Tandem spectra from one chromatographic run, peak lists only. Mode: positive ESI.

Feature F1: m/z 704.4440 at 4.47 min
strong (>30%): 702.412 702.337 133.086 701.948 701.431 702.937 347.185 191.127 319.177 385.205 253.143 305.150 625.373 359.189 250.146 113.059 115.078 237.169 332.266 493.269 539.287 173.118 175.117 423.277 523.778 239.180 250.051 701.385 89.062 197.127 308.205 372.239 694.234 650.091 171.033 224.986

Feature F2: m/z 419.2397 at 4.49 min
strong (>30%): 419.242
medium (5-30%): 417.239 417.259 399.241 245.141 229.146 125.092 361.235 227.127 399.169 211.094 109.102 349.183
weak (<5%): 361.211 383.188 123.080 149.010 281.262 325.119 401.283 401.261 99.080 135.079 157.055 159.119 188.067 241.124 343.118 333.156 155.109 181.145 299.229 81.067 157.107 417.147 161.135

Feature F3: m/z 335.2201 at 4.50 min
strong (>30%): 335.218
medium (5-30%): 333.206 211.095 333.169 184.073
weak (<5%): 220.103 165.090 317.202 151.074 193.129 294.151 211.068 149.109 173.116 194.083 181.123 93.068 83.089 224.093 155.101 280.146 123.077 125.090 145.105 196.042 212.104 212.157 217.123 289.196 315.188 185.046 297.150 95.081 138.055 175.115 209.055

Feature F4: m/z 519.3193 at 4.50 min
strong (>30%): 517.277 359.200 177.111
medium (5-30%): 89.060 516.296 501.309 333.168 335.225 207.138 273.181 349.191 291.119 368.214 407.203 124.043 483.292 373.237 495.281 333.136 133.063 227.135 500.280 200.097 419.243 317.167 341.201 362.221 99.043 167.116 267.094 461.286 85.060 237.143 484.297 151.119 195.118

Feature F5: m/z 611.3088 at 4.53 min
strong (>30%): 611.311 609.330 101.063 609.380
medium (5-30%): 609.698 608.354 89.060 591.314 419.228 83.086 227.126 131.074 133.086 177.113 424.204 307.148 363.204 607.376 380.125 191.111 288.165 552.331 98.064 326.147 432.331 589.338 223.127 311.176 609.286 165.097 581.109 582.289 124.080 235.128 309.091 318.185

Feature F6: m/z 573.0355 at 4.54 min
strong (>30%): 133.085 571.352 571.280 89.061 520.346 557.263 299.151 570.317 415.228 177.110 303.189 257.154 483.281 207.100 226.123 553.289 125.097 283.179 175.104 555.286 131.087 189.092 539.372 209.157 277.112 508.309 87.046 285.081 428.209 115.075 221.135 254.812 433.235 404.201 546.507 369.189

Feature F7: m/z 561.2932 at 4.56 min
strong (>30%): 559.331
medium (5-30%): 133.088 177.113 543.279 115.076 213.114 505.334 125.093 227.127 199.098 265.164 558.337 447.255 235.155 419.245 541.394 175.115 433.236 131.067 249.144 151.113 277.135 475.268 189.130 409.272 417.232 527.317 243.151 89.058 228.165 335.205 87.045 283.155 309.190 363.247 351.187

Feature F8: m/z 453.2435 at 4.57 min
strong (>30%): 451.265 453.250
medium (5-30%): 450.297 276.159 121.100 317.172 437.144 433.266 291.218 316.160 185.122 301.034 434.201 230.008 355.365 450.750 326.671 223.093 297.053 313.032 136.112 162.112 283.159 116.079 167.087 177.127 225.172 251.164 329.212 249.160 392.244 437.204 437.336 79.050 191.055 215.106

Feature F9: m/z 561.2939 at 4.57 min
strong (>30%): 559.325 89.060 177.115 133.085 541.290 87.047
medium (5-30%): 397.214 447.271 227.127 558.827 373.184 191.102 557.845 155.103 443.282 174.137 301.094 293.138 558.320 80.056 125.093 151.085 543.280 541.391 235.139 345.173 213.107 236.150 145.097 224.129 161.050 173.130 203.132 323.219 305.211 401.236

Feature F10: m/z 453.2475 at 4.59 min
strong (>30%): 453.250 451.263
medium (5-30%): 433.297 433.257 217.033 351.209 450.243 171.137 233.127 291.208 420.285 125.030 274.145 391.269 221.161 282.075 377.653 184.135 399.297 309.125 451.175 124.043 139.041 244.052 249.161 450.913 161.055 228.130 296.172 330.177 319.132 351.163 99.082 189.129 231.165 299.118

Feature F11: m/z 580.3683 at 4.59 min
strong (>30%): 577.338 578.337 463.262
medium (5-30%): 173.121 89.062 521.305 95.086 103.075 323.174 409.217 167.106 227.123 245.150 131.065 562.305 335.180 166.095 437.251 133.081 561.338 125.058 219.107 379.211 126.100 231.121 519.296 189.109 207.086 279.166 350.147 202.117 227.052 250.978 479.302 577.994 232.130

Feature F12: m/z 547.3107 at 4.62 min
strong (>30%): 545.339 511.284 373.223 529.302 189.111 227.128 387.199 433.251 544.302 245.138
medium (5-30%): 89.061 133.085 231.124 171.102 125.098 213.114 359.202 528.263 149.098 370.227 225.105 331.151 221.140 317.169 366.191 177.111 185.079 333.170 387.237 374.224 491.353 197.132 139.076 388.200 355.209 363.200

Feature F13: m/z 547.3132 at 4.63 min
strong (>30%): 545.343 529.297 359.202 511.289 245.139 530.303 227.126 341.195 129.092 387.243
medium (5-30%): 387.203 373.218 401.217 157.082 125.095 415.229 545.268 225.063 213.117 393.236 191.115 125.057 452.263 531.318 195.108 473.205 325.169 451.233 509.312 173.117 217.142 165.124 512.295 115.075 356.204 493.321

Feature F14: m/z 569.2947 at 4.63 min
strong (>30%): 569.296 566.371 567.322
medium (5-30%): 133.087 567.365 566.330 213.110 227.126 288.162 566.458 261.114 551.348 251.124 233.106 211.090 343.207 567.469 381.187 566.285 268.121 305.167 444.233 567.237 215.112 295.157 318.204 415.203 423.204 139.112 287.165 563.415 504.333 517.331 553.337 166.083 175.135

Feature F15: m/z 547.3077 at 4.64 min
strong (>30%): 545.345 89.059 529.302 511.292 545.271 191.103 133.085 213.112 227.137 359.205 245.134
medium (5-30%): 277.174 369.228 341.192 97.063 530.308 387.223 387.192 544.301 370.224 527.384 217.118 224.099 141.096 325.239 149.095 361.217 228.133 333.183 101.063 369.167 153.101 277.089 335.189 207.136 147.129

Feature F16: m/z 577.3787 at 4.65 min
strong (>30%): 575.312 89.059
medium (5-30%): 133.090 574.314 574.373 125.099 521.311 170.116 363.222 207.102 461.253 102.067 463.267 216.137 208.101 562.347 375.215 425.189 516.293 521.339 415.214 103.074 335.204 457.265 85.063 413.221 245.120 259.169 317.190 323.185 574.982 199.076 423.222 179.073 277.115 420.278

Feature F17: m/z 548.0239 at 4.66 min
strong (>30%): 545.344 545.312 546.344 227.126 177.111 133.087 387.199
medium (5-30%): 124.082 249.151 465.288 245.138 101.056 335.218 90.066 237.107 227.102 323.206 503.291 251.137 263.139 361.248 417.186 231.157 529.284 221.123 397.221 433.221 123.114 239.824 371.242 191.124 197.103 275.160 405.252 252.140 83.049

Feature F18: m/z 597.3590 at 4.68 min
strong (>30%): 597.354 133.086 595.303 595.344 177.109
medium (5-30%): 144.078 594.335 379.212 89.058 101.062 594.292 594.840 581.332 191.104 215.132 269.120 113.061 231.127 414.694 115.074 159.099 378.198 399.210 309.211 353.226 409.263 593.315 594.382 594.677 168.105 175.052 295.218 309.138 335.182 199.108 283.103

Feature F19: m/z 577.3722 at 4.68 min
strong (>30%): 575.311 519.297
medium (5-30%): 143.107 363.214 437.259 133.084 505.288 195.104 575.400 405.223 521.344 414.243 127.073 335.675 391.236 463.263 557.326 575.003 155.112 574.365 125.095 173.108 477.233 517.280 431.288 227.126 335.222 131.076 235.136 318.164 319.177 387.252 555.659 574.656 97.027 217.122

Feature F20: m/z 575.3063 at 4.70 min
strong (>30%): 539.290 387.202 573.341 227.129 557.300 573.308 133.084 401.220 89.060 171.103 213.114 245.136 572.831 177.114 351.188 399.236 125.095 459.226 519.311 573.198 363.214 193.122 572.981
medium (5-30%): 175.096 288.150 184.123 559.317 189.113 214.116 265.099 572.334 179.104 305.133 383.209 558.297 163.036

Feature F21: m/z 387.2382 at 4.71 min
strong (>30%): 387.237
medium (5-30%): 278.127 209.046 334.238 299.259 385.186 181.076 385.328 83.088 216.126 95.086 367.198 385.293 165.128 181.124 294.195 80.062 111.047 211.141 221.125 225.114 263.085 163.017 229.144 259.084 309.132 385.245 243.114 261.135 314.199 99.045 290.164 309.307 183.075 193.124 255.172

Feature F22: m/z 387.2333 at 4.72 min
strong (>30%): 387.235
medium (5-30%): 205.165 243.150 166.075 385.236 99.047 247.102 276.152 291.072 323.266 124.082 86.066 111.114 193.115 147.080 182.056 217.114 183.103 287.179 331.207 278.109 227.136 327.221 93.064 127.051 225.114 263.160 277.147 367.230 147.053 159.060 196.096 271.124 277.201 339.192 163.099

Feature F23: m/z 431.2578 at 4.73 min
strong (>30%): 431.258
medium (5-30%): 428.249 211.132 429.259 310.305 205.099 331.163 359.165 155.108 232.109 115.045 373.198 365.237 99.092 196.053 375.277 411.287 101.059 169.119 170.078 244.048 267.036 294.230 245.142 385.125 388.274 86.097 121.040 129.058 213.044 295.693 417.253 429.163 165.086 284.100 307.118

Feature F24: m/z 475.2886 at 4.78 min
strong (>30%): 475.293
medium (5-30%): 473.290 133.085 135.082 131.083 251.080 459.276 93.066 161.094 277.145 455.249 287.147 373.140 207.186 313.048 318.179 473.330 124.989 165.137 454.319 215.181 438.258 251.177 83.020 413.126 463.304 305.124 313.166 317.218 444.185 163.109 239.137 408.266 102.063 294.133 386.154

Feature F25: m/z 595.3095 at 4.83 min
strong (>30%): 595.316 593.330
medium (5-30%): 592.342 133.085 173.116 125.095 231.159 209.078 177.113 592.384 89.061 351.174 377.196 249.153 307.185 415.224 99.081 115.073 289.162 435.191 581.335 117.090 363.210 405.220 143.107 97.063 123.079 277.176 191.106 465.269 560.374 219.103 399.269 579.859 131.072 351.241

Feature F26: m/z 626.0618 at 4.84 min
strong (>30%): 623.031
medium (5-30%): 624.029 622.030 541.008 133.085
weak (<5%): 622.410 89.060 247.932 623.343

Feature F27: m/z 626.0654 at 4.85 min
strong (>30%): 623.031
medium (5-30%): 624.035 622.029 623.339 87.045 541.018
weak (<5%): 623.108 289.940 245.933 133.083 269.932

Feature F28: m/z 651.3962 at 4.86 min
strong (>30%): 651.397
medium (5-30%): 648.721 649.368 133.085 649.419 89.059 102.068 648.398 161.090 113.059 307.150 491.318 109.061 293.141 193.110 249.173 541.326 237.142 354.198 407.243 322.154 323.183 489.285 228.139 99.081 317.111 649.276 97.068 149.135 183.101 333.199 569.343 146.111 197.152 451.243 191.131

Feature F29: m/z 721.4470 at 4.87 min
strong (>30%): 184.073 719.457 719.407 719.350
medium (5-30%): 89.061 721.441 115.075 133.084 718.410 566.364 245.070 231.153 717.423 221.139 717.465 307.208 181.099 310.201 519.345 305.084 155.108 263.147 352.275 277.153 702.333 417.251 233.180 213.112 229.163 119.084 177.116 669.376 189.112 241.119 334.196 210.060

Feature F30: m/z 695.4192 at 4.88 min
strong (>30%): 695.418
medium (5-30%): 693.381 89.059 693.349 177.112 692.072 173.115 692.403 184.071 514.308 627.369 337.172 265.159 682.708 143.071 221.140 101.058 219.088 678.437 133.087 579.346 117.093 485.319 273.183 83.051 404.769 437.201 517.858 633.393 151.077 171.133 389.076 505.259 517.320 159.105 193.046

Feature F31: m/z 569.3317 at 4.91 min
strong (>30%): 569.328
medium (5-30%): 567.336 409.221 89.058 387.228
weak (<5%): 109.075 141.089 553.290 133.087 191.134 177.122 225.117 533.325 227.125 381.223 493.286 223.102 87.044 211.105 567.265 158.091 551.372 127.110 143.106 189.121 566.375 123.082 195.105 199.062 371.241 125.096 245.140 367.212 534.352 262.834 231.143

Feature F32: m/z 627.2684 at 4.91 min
strong (>30%): 624.036 627.269 625.323 133.087
medium (5-30%): 624.299 457.177 245.070 227.123 439.162 87.045 624.351 173.116 231.051 89.055 177.112 263.167 245.134 249.171 624.388 239.143 371.963 124.081 191.127 320.183 263.075 99.079 301.183 625.033 97.063 151.093 265.093 544.662 623.700 171.102 246.920 477.991

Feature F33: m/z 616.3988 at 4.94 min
strong (>30%): 540.009 245.936 289.941 247.932 246.919 287.949 613.344 413.217 285.951 89.059 475.997 269.935 614.381 583.323 244.923 393.970 614.337
medium (5-30%): 613.301 411.977 413.983 151.075 212.919 133.081 87.043 186.963 243.935 248.916 336.951 146.099 232.924 455.980 102.066 385.232 177.109 229.919 254.141

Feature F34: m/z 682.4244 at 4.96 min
strong (>30%): 679.460 133.087 177.112 679.399 680.446 680.403 680.485
medium (5-30%): 680.332 115.077 680.357 89.059 87.046 97.062 679.325 173.119 509.212 664.381 123.071 188.100 268.151 190.122 609.339 175.076 182.125 283.158 449.309 221.111 680.050 225.799 305.167 505.259 250.160 507.318 227.123 193.113 80.054

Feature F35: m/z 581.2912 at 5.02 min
strong (>30%): 579.343 581.293 133.083 578.337
medium (5-30%): 143.105 177.116 377.230 97.063 171.096 308.162 125.093 575.373 89.059 199.128 207.101 421.252 173.100 221.138 237.141 423.188 363.221 393.190 463.261 520.296 137.100 419.294 543.781 175.114 242.140 338.237 560.335 213.159 319.154 415.237 530.346 197.091

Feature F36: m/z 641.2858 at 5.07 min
strong (>30%): 641.283
medium (5-30%): 227.125 639.335 263.080 453.174 89.060 133.085 131.097 638.378 454.187 625.336 471.193 455.230 227.058 177.114 97.064 245.072 261.149 351.189 134.090 638.327 124.079 560.431 281.083 639.048 523.320 319.108 209.052 383.212 547.330 623.145 157.087 437.204 638.886 565.321 637.890

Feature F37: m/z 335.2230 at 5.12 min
strong (>30%): 335.219
medium (5-30%): 333.205 229.089 264.122
weak (<5%): 289.170 333.144 119.108 121.108 333.244 156.963 203.102 133.098 91.063 161.096 273.220 297.153 325.153 316.995 125.019 133.085 199.038 213.093 219.869 281.137 315.207 319.253 137.059 181.118 207.095 81.069 123.079 97.064 191.111 211.020 225.108 288.129

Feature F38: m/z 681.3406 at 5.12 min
strong (>30%): 679.464 681.344 133.086
medium (5-30%): 679.402 89.061 679.355 177.115 679.327 678.450 131.088 173.110 141.090 437.216 678.365 467.251 155.105 97.064 279.181 369.153 413.268 184.075 437.255 471.269 227.063 129.090 221.141 303.115 175.102 335.221 667.421 146.101 435.784 265.109 649.022 679.200 231.158

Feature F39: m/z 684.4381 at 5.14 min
strong (>30%): 681.349 681.439 133.088 184.074 682.416 682.341
medium (5-30%): 177.112 359.176 215.134 125.088 227.124 87.043 649.423 666.367 89.060 235.134 80.053 493.269 151.115 235.085 190.091 127.076 199.138 221.136 260.159 173.118 145.085 181.122 413.228 680.465 682.283 251.080 323.171 385.187 666.433 174.058

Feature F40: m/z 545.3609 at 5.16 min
strong (>30%): 543.326 133.085 102.071
medium (5-30%): 101.057 223.147 448.291 517.355 119.084 395.222 431.268 507.360 177.110 341.168 95.092 151.083 401.232 89.060 276.150 528.329 527.386 157.069 243.139 527.327 543.384 127.109 285.148 387.192 189.050 222.154 509.315 533.768 280.194 155.103 220.178 365.197 543.575
